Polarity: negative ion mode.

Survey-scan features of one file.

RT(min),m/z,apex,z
3.83,485.040,6.1e1,-
3.83,841.198,5.6e1,-
3.84,386.111,1.9e3,-
3.84,205.042,1.4e3,-
3.84,223.056,1.3e3,-
3.84,824.144,9.2e2,1
3.84,771.226,7.0e2,-
3.84,247.059,6.8e2,1
3.84,1210.272,6.2e2,1
3.84,871.162,4.2e2,1
3.84,387.121,4.0e2,-
3.84,190.025,3.4e2,1
3.84,206.054,2.8e2,-
3.84,265.071,2.6e2,-
3.84,164.047,2.4e2,-
3.84,224.066,2.4e2,-
3.84,769.216,1.9e2,1
3.84,295.082,1.3e2,-
3.84,795.194,1.1e2,1
3.84,501.089,9.5e1,-
3.84,473.089,8.8e1,-
3.84,221.081,8.1e1,-
3.84,483.087,8.0e1,-
3.84,773.235,7.5e1,-
3.84,400.101,6.5e1,-
3.84,179.070,6.2e1,-
3.84,860.133,6.0e1,-
3.85,325.092,2.1e2,-
3.85,607.159,1.1e2,1
3.85,248.069,1.0e2,-
3.85,1181.302,6.3e1,-
3.85,1208.266,5.9e1,1
3.86,530.035,4.1e2,-
3.86,427.098,8.0e1,-
3.87,431.194,1.3e2,1
3.88,477.190,1.1e2,-
3.89,231.060,1.1e3,-
3.89,232.075,2.0e2,-
3.89,233.070,1.4e2,-
3.90,755.204,1.6e2,1
3.91,549.088,9.5e1,-
3.92,479.059,1.8e3,1
3.92,955.134,2.4e2,1
3.92,1008.047,2.2e2,-
3.92,861.171,1.5e2,1
3.93,509.055,3.6e2,1
3.93,873.162,3.3e2,1
3.93,575.980,2.7e2,1
3.93,493.059,2.5e2,-
3.95,506.118,6.2e2,1
3.95,1029.250,9.1e1,-
3.95,483.067,6.5e1,-
3.96,389.123,2.6e2,-
3.97,551.175,1.8e2,-
3.97,824.143,2.7e2,1
3.97,484.033,2.6e2,1
3.97,549.081,9.2e1,-
3.97,771.227,6.4e1,-
3.98,385.103,2.1e3,-
3.98,609.143,1.3e3,1
3.98,386.116,5.6e2,1
3.98,223.060,5.4e2,-
3.98,205.049,5.3e2,1
3.98,247.061,2.3e2,-
3.98,190.028,1.1e2,-
3.98,164.048,8.3e1,-
3.98,325.096,6.2e1,-
3.98,536.001,5.6e1,-
3.99,1255.330,6.4e1,-
3.99,1067.352,5.8e1,-
4.00,681.238,3.8e2,1
4.00,519.185,3.5e2,1
4.00,357.135,1.1e2,1
4.00,209.044,8.1e1,-
4.00,191.032,6.2e1,-
4.01,667.187,1.1e2,1
4.03,431.190,5.2e2,1
4.03,385.186,3.0e2,-
4.03,433.206,8.6e1,-
4.03,492.105,5.6e1,-
4.03,389.126,1.8e2,-
4.03,352.104,1.4e2,-
4.03,195.067,6.2e1,-
4.04,193.051,1.0e2,-
4.05,369.083,4.7e2,-
4.05,505.171,9.1e1,-
4.05,991.372,5.6e1,-
4.07,460.134,8.4e1,-
4.09,474.109,1.2e2,-
4.11,755.203,2.1e2,1
4.12,533.166,8.3e1,-
4.12,469.080,6.9e1,-
4.14,551.179,6.3e1,-
4.14,593.151,1.3e2,-
4.14,551.171,5.7e1,-
4.15,1341.340,1.1e3,1
4.15,648.160,9.8e2,2
4.15,675.118,7.6e1,2
4.16,825.247,2.9e2,1
4.16,567.133,1.6e2,2
4.16,1394.266,8.8e1,1
4.16,572.591,5.8e1,1
4.17,460.130,3.3e2,1
4.17,352.102,2.7e2,1
4.17,369.084,2.5e2,1
4.17,1359.351,1.8e2,1
4.17,657.166,1.6e2,2
4.17,1297.353,6.0e1,1
4.19,659.125,1.0e2,-
4.19,152.048,9.5e1,-
4.20,209.044,3.9e2,-
4.20,133.014,1.7e2,-
4.20,163.039,1.7e2,-
4.20,207.031,1.7e2,-
4.20,225.039,1.3e2,-
4.20,164.046,1.2e2,-
4.20,149.023,1.1e2,-
4.20,150.030,8.6e1,-
4.20,115.003,8.5e1,-
4.21,135.043,8.6e1,-
4.21,208.037,8.2e1,-
4.21,769.207,6.8e1,1
4.22,739.208,1.2e2,-
4.22,137.016,7.9e1,-
4.25,518.166,1.1e2,-
4.26,693.070,8.2e1,-
4.26,646.064,6.4e1,-
4.27,593.145,2.4e3,1
4.27,402.093,1.0e2,-
4.28,322.094,8.6e1,-
4.28,916.280,7.2e1,-
4.29,420.035,2.1e2,1
4.29,696.155,1.8e2,1
4.29,235.118,1.8e2,-
4.30,335.041,6.7e1,-
4.30,161.045,5.9e1,-
4.30,101.024,5.6e1,-
4.31,1359.354,1.7e2,1
4.31,657.161,6.9e1,2
4.32,581.184,8.3e1,1
4.34,623.162,3.7e2,1
4.37,753.222,6.7e2,1
4.37,591.173,1.2e2,-
4.37,739.210,9.4e1,-
4.37,852.143,5.9e1,-
4.40,475.170,1.0e2,1
4.40,480.098,9.2e1,-
4.41,402.091,8.9e1,-
4.44,521.201,1.2e2,1
4.45,329.139,5.8e1,-
4.47,797.324,1.4e2,1
4.48,813.322,1.2e2,1
4.49,423.183,8.8e1,-
4.51,480.046,4.0e3,-
4.51,481.059,1.2e3,-
4.51,482.064,7.9e2,1
4.51,1013.044,6.2e1,-
4.51,960.134,6.2e1,1
4.52,478.056,1.8e3,-
4.52,447.048,1.4e3,-
4.52,479.059,1.4e3,-
4.52,575.982,2.1e2,1
4.52,955.136,1.7e2,-
4.52,1011.045,1.6e2,-
4.52,958.129,1.5e2,-
4.52,557.020,1.2e2,-
4.52,578.984,1.1e2,-
4.52,1025.285,8.6e1,-
4.52,543.061,8.5e1,-
4.52,547.998,8.5e1,-
4.52,979.093,7.4e1,-
4.52,957.129,6.9e1,-
4.52,283.993,6.1e1,-
4.52,982.101,5.7e1,-
4.52,446.038,1.9e3,-
4.52,1008.044,1.9e2,1
4.52,259.016,6.2e1,-
4.53,509.052,2.1e2,1
4.53,464.074,2.1e2,1
4.53,977.129,5.8e1,-
4.57,431.190,5.7e2,1
4.57,530.108,2.1e2,-
4.57,485.113,9.6e1,-
4.57,753.221,1.4e2,-
4.57,931.260,6.7e1,-
4.61,577.147,3.1e3,1
4.61,676.076,2.2e2,1
4.63,795.238,7.8e1,-
4.64,633.272,5.7e1,-
4.66,565.192,1.4e2,1
4.68,607.165,1.7e2,-
4.69,521.199,2.8e2,1
4.69,359.150,1.2e2,1
4.70,620.115,8.1e1,-
4.70,330.144,5.5e1,-
4.74,454.017,8.7e1,1
4.77,717.273,9.0e1,1
4.79,533.162,1.0e2,-
4.80,193.050,7.6e1,-
4.81,389.122,2.0e2,1
